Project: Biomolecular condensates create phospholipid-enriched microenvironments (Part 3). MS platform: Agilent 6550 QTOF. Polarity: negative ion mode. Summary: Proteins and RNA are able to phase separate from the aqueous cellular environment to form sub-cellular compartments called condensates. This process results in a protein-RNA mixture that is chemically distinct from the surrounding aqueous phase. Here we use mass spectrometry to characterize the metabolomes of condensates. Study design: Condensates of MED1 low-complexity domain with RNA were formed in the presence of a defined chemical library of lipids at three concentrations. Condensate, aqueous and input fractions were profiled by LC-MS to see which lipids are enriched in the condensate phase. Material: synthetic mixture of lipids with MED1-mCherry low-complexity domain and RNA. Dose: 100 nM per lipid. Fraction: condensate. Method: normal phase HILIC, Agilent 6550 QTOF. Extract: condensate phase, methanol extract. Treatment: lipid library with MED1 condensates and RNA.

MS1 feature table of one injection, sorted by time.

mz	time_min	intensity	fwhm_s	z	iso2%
211.134	18.41	1.8e4	101	-	-
227.202	18.41	1.5e4	95	-	-
396.930	18.43	1.2e4	89	-	-
113.993	18.43	8.4e3	79	-	-
192.991	18.43	4.4e3	13	-	-
234.158	18.45	3.1e4	146	-	-
251.093	18.46	2.8e4	99	1	-
280.964	18.46	5.4e3	6	-	-
418.912	18.48	7.9e3	76	-	-
391.908	18.48	7.1e3	24	-	-
294.981	18.48	6.7e3	77	-	-
254.961	18.50	3.6e4	118	-	-
202.988	18.50	1.1e4	81	-	-
327.946	18.50	6.9e3	26	-	-
157.088	18.50	6.8e3	34	-	-
249.185	18.50	4.9e3	6	-	-
313.931	18.51	2.7e4	27	-	-
267.086	18.51	1.2e4	87	-	-
118.993	18.51	1.0e4	87	-	-
183.033	18.51	7.7e3	42	-	-
209.082	18.51	4.1e3	11	-	-
242.986	18.53	3.9e4	582	-	-
354.945	18.53	1.3e4	28	-	-
315.930	18.53	7.9e3	35	-	-
142.996	18.53	7.7e3	17	-	-
208.142	18.53	5.9e3	33	-	-
218.988	18.53	4.2e3	9	-	-
162.983	18.55	1.5e4	92	-	-
241.217	18.55	1.2e4	89	-	-
368.963	18.55	9.9e3	25	-	-
415.109	18.55	7.8e3	33	-	-
137.027	18.55	7.5e3	81	-	-
371.868	18.55	5.6e3	23	-	-
42.002	18.55	4.7e3	12	-	-
168.964	18.56	4.0e4	123	-	-
131.035	18.56	3.6e4	118	-	-
244.984	18.56	1.9e4	101	-	-
373.062	18.56	5.8e3	18	-	-
352.858	18.56	5.8e3	21	-	-
372.867	18.56	5.6e3	17	-	-
358.994	18.56	5.3e3	19	-	-
365.236	18.56	4.7e3	12	-	-
68.996	18.58	2.4e4	109	-	-
195.139	18.58	8.4e3	81	-	-
249.972	18.58	7.5e3	44	-	-
129.092	18.58	6.8e3	45	-	-
297.280	18.58	5.9e3	25	-	-
277.969	18.58	5.7e3	14	-	-
235.098	18.58	5.0e3	16	-	-
235.953	18.59	2.2e4	26	-	-
61.018	18.59	1.7e4	97	-	-
256.236	18.59	8.0e3	84	-	-
72.993	18.59	6.3e3	28	-	-
119.035	18.61	1.6e4	99	-	-
255.161	18.61	1.2e4	87	-	-
288.909	18.61	1.1e4	22	-	-
156.946	18.61	8.7e3	66	-	-
364.891	18.61	5.4e3	11	-	-
211.974	18.61	5.4e3	17	-	-
247.998	18.61	5.1e3	23	-	-
575.128	18.61	5.0e3	7	-	-
178.995	18.61	4.5e3	16	-	-
207.139	18.63	3.4e4	195	-	-
234.922	18.63	1.8e4	54	-	-
129.056	18.63	1.7e4	87	-	-
265.144	18.63	1.4e4	95	-	-
311.902	18.63	9.0e3	38	-	-
130.995	18.63	7.9e3	20	-	-
543.101	18.63	5.4e3	10	-	-
562.114	18.63	5.2e3	13	-	-
209.004	18.63	4.9e3	15	-	-
278.962	18.63	4.8e3	7	-	-
300.928	18.63	4.6e3	8	-	-
331.152	18.63	4.5e3	15	-	-
235.161	18.63	4.2e3	9	-	-
276.969	18.64	3.4e4	25	-	-
359.046	18.64	2.5e4	30	1	-
237.113	18.64	2.4e4	52	-	-
370.868	18.64	1.9e4	43	-	-
294.890	18.64	9.8e3	31	-	-
215.005	18.64	9.3e3	83	-	-
182.986	18.64	8.2e3	17	-	-
437.023	18.64	6.8e3	23	-	-
151.076	18.64	6.6e3	27	-	-
272.885	18.64	5.4e3	15	-	-
281.137	18.64	5.0e3	9	-	-
242.148	18.66	2.2e4	102	-	-
481.155	18.66	1.3e4	26	1	-
155.948	18.66	1.3e4	88	-	-
225.143	18.66	1.3e4	89	-	-
417.074	18.66	7.0e3	10	-	-
324.920	18.66	6.7e3	25	-	-
430.835	18.66	6.0e3	24	-	-
213.149	18.66	4.7e3	6	-	-
511.166	18.66	4.5e3	10	-	-
138.020	18.66	4.2e3	10	-	-
497.151	18.68	3.3e4	30	1	-
233.924	18.68	2.5e4	66	-	-
286.912	18.68	2.2e4	24	-	-
275.165	18.68	1.9e4	105	-	-
73.029	18.68	1.7e4	32	-	-
561.113	18.68	1.6e4	23	-	-
247.940	18.68	1.1e4	59	-	-
306.908	18.68	7.1e3	23	-	-
236.104	18.68	6.8e3	16	-	-
199.009	18.68	5.4e3	22	-	-
131.071	18.68	4.5e3	15	-	-
300.969	18.68	4.4e3	7	-	-
467.141	18.69	3.9e4	23	1	15
101.061	18.69	3.5e4	211	-	-
246.994	18.69	2.4e4	98	-	-
227.129	18.69	1.1e4	90	-	-
327.181	18.69	9.0e3	30	-	-
326.992	18.69	8.2e3	7	-	-
159.066	18.69	7.9e3	80	-	-
351.221	18.69	7.7e3	81	-	-
233.980	18.69	6.8e3	46	-	-
139.996	18.69	6.5e3	23	-	-
545.117	18.69	6.4e3	22	-	-
211.097	18.69	6.1e3	26	-	-
154.063	18.69	5.2e3	20	-	-
361.041	18.69	4.7e3	4	-	-
283.264	18.71	2.9e4	140	-	-
116.928	18.71	2.7e4	34	-	-
210.932	18.71	2.5e4	23	-	-
281.103	18.71	1.9e4	100	-	-
222.955	18.71	1.3e4	9	-	-
199.098	18.71	1.2e4	88	-	-
277.145	18.71	1.1e4	41	-	-
199.134	18.71	9.7e3	82	-	-
34.968	18.71	7.3e3	23	-	-
209.934	18.71	6.3e3	16	-	-
209.154	18.71	6.3e3	19	-	-
224.948	18.71	5.3e3	14	-	-
272.994	18.71	4.8e3	10	-	-
531.980	18.71	4.7e3	9	-	-
225.022	18.71	4.1e3	13	-	-
95.980	18.73	1.6e4	92	-	-
168.989	18.73	1.5e4	49	-	-
152.007	18.73	1.2e4	91	-	-
278.184	18.73	8.6e3	44	-	-
129.019	18.73	7.9e3	38	-	-
75.009	18.73	7.3e3	21	-	-
499.151	18.73	7.0e3	17	-	-
269.103	18.73	6.4e3	22	-	-
238.980	18.73	6.2e3	7	-	-
254.909	18.73	6.0e3	21	-	-
281.173	18.73	5.6e3	13	-	-
134.992	18.73	5.4e3	21	-	-
115.004	18.73	4.9e3	13	-	-
346.037	18.73	4.7e3	11	-	-
230.991	18.73	4.3e3	6	-	-
235.163	18.73	4.0e3	5	-	-
241.109	18.74	1.9e4	18	-	-
293.891	18.74	1.3e4	25	-	-
226.990	18.74	1.2e4	93	-	-
339.181	18.74	9.8e3	45	-	-
143.072	18.74	9.5e3	81	-	-
252.133	18.74	7.8e3	79	-	-
197.081	18.74	7.2e3	77	-	-
308.998	18.74	6.1e3	18	-	-
183.004	18.74	6.0e3	6	-	-
235.005	18.74	6.0e3	26	-	-
493.078	18.74	5.9e3	8	-	-
281.248	18.74	5.1e3	10	-	-
269.139	18.76	2.0e4	103	-	-
227.092	18.76	1.4e4	26	-	-
468.014	18.76	1.2e4	20	-	-
197.155	18.76	1.1e4	86	-	-
174.041	18.76	1.0e4	15	-	-
120.976	18.76	9.7e3	84	-	-
161.021	18.76	8.6e3	20	-	-
120.960	18.76	8.6e3	82	-	-
265.180	18.76	7.9e3	85	-	-
236.107	18.76	7.6e3	22	-	-
234.004	18.76	6.9e3	8	-	-
195.906	18.76	6.9e3	7	-	-
279.160	18.76	6.4e3	35	-	-
347.066	18.76	6.3e3	18	-	-
263.165	18.76	5.9e3	20	-	-
169.964	18.76	5.9e3	20	-	-
321.124	18.76	5.8e3	9	-	-
350.065	18.76	4.9e3	17	-	-
365.930	18.76	4.8e3	5	-	-
391.004	18.76	4.5e3	8	-	-
277.181	18.78	3.8e4	179	-	-
127.076	18.78	3.4e4	43	-	-
253.144	18.78	2.1e4	104	-	-
42.999	18.78	1.8e4	100	-	-
153.056	18.78	1.7e4	43	-	-
199.170	18.78	1.4e4	93	-	-
220.991	18.78	1.4e4	93	-	-
269.248	18.78	1.3e4	89	-	-
170.018	18.78	1.1e4	84	-	-
186.085	18.78	1.1e4	29	-	-
281.070	18.78	7.9e3	19	-	-
297.170	18.78	7.6e3	46	-	-
283.118	18.78	7.2e3	22	-	-
403.177	18.78	6.1e3	12	-	-
270.989	18.78	5.8e3	13	-	-
